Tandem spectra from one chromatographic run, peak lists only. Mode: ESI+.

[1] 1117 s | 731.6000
[184.0669, 100]; [185.0660, 27]; [186.1017, 10]; [682.2383, 7]; [713.6460, 18]

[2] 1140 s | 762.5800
[184.0732, 100]; [185.0541, 66]; [186.0405, 70]; [187.1208, 20]; [188.0938, 4]; [762.5876, 5]

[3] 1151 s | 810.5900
[184.0657, 100]; [185.0458, 18]; [626.5947, 3]; [749.5938, 6]; [750.5800, 31]; [751.6365, 6]

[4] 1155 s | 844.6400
[184.0895, 8]; [661.5526, 8]; [784.5554, 18]; [785.6451, 89]; [786.6521, 46]; [806.6487, 100]; [807.6420, 34]; [826.7942, 7]

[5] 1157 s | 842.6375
[146.9818, 36]; [184.0736, 43]; [513.2484, 3]; [637.5195, 17]; [659.5020, 100]; [783.2571, 3]; [783.4906, 14]

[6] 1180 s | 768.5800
[184.0618, 100]; [185.0290, 20]; [186.0147, 5]; [526.3785, 4]; [527.3764, 8]; [709.5868, 5]

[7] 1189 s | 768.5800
[184.0497, 100]; [185.0589, 19]; [186.0532, 5]; [526.3342, 3]; [527.3890, 6]; [709.5605, 10]

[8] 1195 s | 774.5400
[184.0428, 56]; [185.0528, 12]; [385.2846, 28]; [390.2614, 100]; [649.5611, 4]; [650.5645, 3]; [756.6343, 18]

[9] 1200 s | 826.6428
[184.0139, 17]; [462.3684, 7]; [464.4433, 15]; [641.5510, 6]; [643.5688, 5]; [766.5797, 16]; [767.6725, 100]; [768.7033, 35]; [769.6819, 7]; [791.7241, 9]; [796.5913, 12]; [803.8170, 6]; [808.7291, 24]; [809.7120, 10]

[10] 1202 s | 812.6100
[184.0715, 100]; [185.0518, 18]; [752.6028, 27]; [753.5879, 16]; [769.5422, 4]

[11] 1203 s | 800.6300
[184.0905, 100]; [185.0522, 18]; [186.0089, 5]; [464.4324, 14]; [490.4145, 10]; [520.3752, 3]; [611.6519, 3]; [676.6604, 5]; [741.6246, 16]; [742.6344, 6]; [771.3780, 33]; [782.7064, 3]

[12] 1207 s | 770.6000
[184.0774, 100]; [185.0543, 23]; [186.0387, 6]

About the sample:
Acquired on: LTQ Velos ETD
Method: LC-MS/MS lipidomics, positive mode
Run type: pooled QC
Study: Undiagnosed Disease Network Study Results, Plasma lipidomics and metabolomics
